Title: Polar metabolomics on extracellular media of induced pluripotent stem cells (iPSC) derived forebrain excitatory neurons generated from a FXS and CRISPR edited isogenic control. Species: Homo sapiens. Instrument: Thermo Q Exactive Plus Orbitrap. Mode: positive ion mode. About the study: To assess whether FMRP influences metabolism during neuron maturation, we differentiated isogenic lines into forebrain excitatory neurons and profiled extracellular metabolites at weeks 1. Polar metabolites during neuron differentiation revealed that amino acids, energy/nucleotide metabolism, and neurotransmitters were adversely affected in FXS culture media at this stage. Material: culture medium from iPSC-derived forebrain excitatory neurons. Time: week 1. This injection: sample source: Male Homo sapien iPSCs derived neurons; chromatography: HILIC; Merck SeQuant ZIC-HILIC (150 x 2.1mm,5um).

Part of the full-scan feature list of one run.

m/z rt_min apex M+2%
162.091 14.71 2.0e4 -
143.011 14.73 2.4e4 -
185.129 14.73 2.3e4 -
220.040 14.73 2.1e4 -
170.129 14.73 2.0e4 -
129.070 14.73 1.9e4 -
118.075 14.75 2.6e4 -
119.040 14.75 2.0e4 -
97.065 14.75 1.9e4 -
175.123 14.75 1.7e4 -
120.056 14.78 3.1e4 -
221.932 14.78 2.7e4 -
98.985 14.78 2.6e4 -
251.070 14.78 2.3e4 -
235.180 14.78 2.2e4 -
212.105 14.80 4.2e4 -
175.131 14.80 2.1e4 -
130.032 14.80 2.1e4 -
170.081 14.80 2.1e4 -
110.097 14.80 1.9e4 -
119.093 14.80 1.6e4 -
74.103 14.83 3.9e4 -
166.098 14.83 3.2e4 -
181.097 14.83 1.9e4 -
203.184 14.83 1.9e4 -
278.202 14.83 1.8e4 -
198.906 14.83 1.8e4 -
275.091 14.85 2.6e4 -
160.133 14.85 2.2e4 -
168.946 14.87 2.8e4 -
314.269 14.87 2.2e4 -
226.180 14.87 1.9e4 -
234.149 14.87 1.9e4 -
199.108 14.87 1.9e4 -
297.242 14.87 1.7e4 -
124.041 14.90 1.4e5 -
197.129 14.90 2.9e4 -
365.105 14.90 2.6e4 -
291.068 14.90 2.5e4 -
115.055 14.90 2.0e4 -
185.117 14.90 1.9e4 -
213.216 14.90 1.8e4 -
104.071 14.92 3.3e5 -
119.086 14.92 1.4e5 -
221.017 14.92 2.0e4 -
83.061 14.95 2.5e5 -
212.087 14.95 3.7e4 -
290.034 14.95 3.0e4 -
196.133 14.95 2.2e4 -
118.074 14.95 2.0e4 -
118.082 14.97 7.2e4 -
154.948 14.97 2.9e4 -
261.946 14.97 2.8e4 -
251.200 14.97 2.1e4 -
200.128 14.97 1.8e4 -
180.138 15.00 2.4e4 -
146.092 15.00 2.3e4 -
184.170 15.00 2.1e4 -
304.937 15.00 2.0e4 -
285.200 15.00 1.6e4 -
172.156 15.00 1.6e4 -
200.201 15.02 2.6e4 -
133.086 15.02 2.6e4 -
125.986 15.02 2.5e4 -
260.925 15.02 2.2e4 -
116.127 15.02 1.9e4 -
316.188 15.02 1.6e4 -
224.881 15.04 2.8e4 -
156.150 15.04 2.3e4 -
238.144 15.04 2.3e4 -
153.066 15.04 2.2e4 -
184.133 15.04 2.1e4 -
206.025 15.07 3.1e4 -
200.165 15.07 2.5e4 -
326.280 15.07 1.9e4 -
187.108 15.07 1.8e4 -
219.983 15.09 2.6e4 -
146.154 15.09 2.1e4 -
234.149 15.09 2.0e4 -
170.093 15.09 1.7e4 -
684.202 15.12 1.9e4 -
212.106 15.14 4.4e4 -
274.057 15.14 2.3e4 -
79.022 15.14 2.3e4 -
146.137 15.14 2.2e4 -
145.076 15.14 2.1e4 -
103.055 15.14 2.1e4 -
118.099 15.14 2.0e4 -
228.150 15.14 1.9e4 -
130.933 15.17 3.1e4 -
140.070 15.17 2.4e4 -
111.056 15.19 2.1e5 -
237.196 15.19 2.5e4 -
203.107 15.19 2.0e4 -
212.084 15.21 4.6e4 -
222.966 15.21 2.9e4 -
135.077 15.24 2.5e4 -
188.107 15.24 2.1e4 -
235.080 15.24 2.1e4 -
127.123 15.26 3.4e4 -
181.097 15.26 2.4e4 -
221.017 15.26 1.9e4 -
146.060 15.26 1.9e4 -
124.004 15.26 1.9e4 -
173.993 15.29 2.2e4 -
219.989 15.29 2.2e4 -
182.085 15.29 2.0e4 -
758.221 15.29 2.0e4 -
174.113 15.29 1.9e4 -
113.060 15.31 2.9e4 -
283.165 15.31 2.6e4 -
223.119 15.31 2.3e4 -
240.170 15.31 2.1e4 -
196.170 15.31 1.5e4 -
117.139 15.33 2.5e4 -
119.040 15.33 2.4e4 -
98.985 15.33 2.0e4 -
229.236 15.33 1.6e4 -
126.103 15.36 2.2e4 -
85.051 15.36 2.2e4 -
285.181 15.36 2.1e4 -
237.909 15.36 1.9e4 -
183.169 15.36 1.6e4 -
239.932 15.38 2.7e4 -
373.322 15.38 2.7e4 -
282.933 15.38 2.6e4 -
203.184 15.38 2.3e4 -
260.925 15.38 2.3e4 -
143.011 15.38 2.1e4 -
130.032 15.38 1.8e4 -
120.081 15.41 2.5e5 -
187.108 15.41 2.5e4 -
228.196 15.41 2.1e4 -
220.170 15.41 2.0e4 -
148.087 15.41 1.9e4 -
167.093 15.41 1.6e4 -
118.083 15.43 6.0e4 -
171.959 15.43 5.6e4 -
162.113 15.43 2.2e4 -
183.102 15.46 2.5e4 -
180.138 15.46 2.2e4 -
201.123 15.46 1.6e4 -
186.149 15.48 2.6e4 -
179.118 15.48 1.9e4 -
203.107 15.48 1.4e4 -
118.082 15.50 7.6e4 -
238.180 15.50 2.6e4 -
241.216 15.50 1.9e4 -
120.091 15.53 2.7e4 -
173.129 15.53 2.6e4 -
84.056 15.53 2.6e4 -
170.081 15.53 2.4e4 -
213.148 15.53 1.8e4 -
74.103 15.55 5.7e4 -
118.099 15.55 3.0e4 -
199.170 15.55 2.5e4 -
160.133 15.55 2.2e4 -
164.120 15.55 2.0e4 -
133.086 15.58 2.4e4 -
326.280 15.58 2.0e4 -
209.165 15.58 1.9e4 -
194.154 15.58 1.8e4 -
120.056 15.58 1.7e4 -
137.082 15.60 3.0e4 -
149.082 15.60 2.1e4 -
156.150 15.60 2.0e4 -
278.202 15.60 1.9e4 -
115.055 15.63 2.4e4 -
147.068 15.63 1.9e4 -
224.134 15.63 1.7e4 -
280.984 15.63 1.6e4 -
758.221 15.63 1.5e4 -
234.149 15.65 2.7e4 -
174.113 15.65 2.3e4 -
134.081 15.65 2.2e4 -
235.080 15.65 2.0e4 -
154.913 15.65 1.9e4 -
216.123 15.65 1.7e4 -
242.914 15.65 1.6e4 -
146.060 15.65 1.6e4 -
196.133 15.67 2.8e4 -
103.055 15.67 2.6e4 -
140.986 15.67 2.5e4 -
230.139 15.67 2.2e4 -
164.115 15.67 2.1e4 -
96.056 15.67 1.8e4 -
122.060 15.67 1.8e4 -
238.943 15.70 2.3e4 -
199.108 15.70 1.9e4 -
199.176 15.70 1.8e4 -
141.983 15.70 1.8e4 -
229.236 15.72 2.3e4 -
181.122 15.77 2.6e4 -
126.103 15.77 2.1e4 -
176.092 15.77 2.1e4 -
138.103 15.77 1.8e4 -
70.066 15.79 2.3e5 -
285.181 15.79 2.2e4 -
179.118 15.79 1.9e4 -
119.093 15.79 1.4e4 -
182.085 15.82 2.9e4 -
83.050 15.82 2.9e4 -
140.069 15.82 2.2e4 -
212.986 15.84 2.6e4 -
136.112 15.84 2.4e4 -
97.065 15.84 2.1e4 -
297.242 15.84 2.1e4 -
167.082 15.84 1.6e4 -
285.200 15.89 2.9e4 -
291.069 15.89 2.7e4 -
184.133 15.89 2.4e4 -
162.076 15.89 2.3e4 -
269.247 15.89 2.2e4 -
187.108 15.92 1.9e4 -
143.011 15.92 1.9e4 -
70.066 15.94 2.4e5 -
223.955 15.94 2.7e4 -
211.144 15.94 2.6e4 -
103.055 15.94 2.0e4 -
108.081 15.94 1.9e4 -
251.201 15.94 1.8e4 -
304.937 15.94 1.5e4 -
83.061 15.96 2.6e5 -
134.081 15.96 2.5e4 -
129.070 15.96 1.9e4 -
159.157 15.96 1.6e4 -
282.933 15.99 2.5e4 -
141.091 15.99 2.1e4 -
238.180 15.99 2.0e4 -
74.095 16.01 1.1e5 -
220.170 16.01 2.3e4 -
120.081 16.04 2.1e5 -
120.090 16.04 3.4e4 -
88.073 16.04 3.1e4 -
358.233 16.04 2.7e4 -
223.119 16.04 1.9e4 -
326.280 16.04 1.8e4 -
182.085 16.06 2.3e4 -
164.120 16.06 2.2e4 -
297.960 16.11 2.8e4 -
203.184 16.11 2.6e4 -
238.144 16.11 1.9e4 -
104.071 16.13 3.2e5 -
118.075 16.13 2.9e4 -
118.099 16.13 2.4e4 -
146.154 16.13 2.2e4 -
300.217 16.13 1.9e4 -
97.085 16.13 1.8e4 -
188.107 16.16 2.6e4 -
107.086 16.16 2.0e4 -
243.913 16.16 1.9e4 -
213.149 16.16 1.7e4 -
129.070 16.18 2.5e4 -
162.076 16.21 3.0e4 -
274.057 16.21 2.0e4 -
203.107 16.21 1.9e4 -
93.070 16.21 1.8e4 -
137.107 16.21 1.5e4 -
96.081 16.23 2.0e5 -
120.056 16.23 2.4e4 -
200.128 16.23 2.3e4 -
184.170 16.23 2.0e4 -
98.985 16.25 2.7e4 -
122.060 16.25 1.6e4 -
212.106 16.28 4.2e4 -
235.181 16.28 2.2e4 -
197.017 16.33 2.7e4 -
180.138 16.33 2.3e4 -
212.986 16.33 2.1e4 -
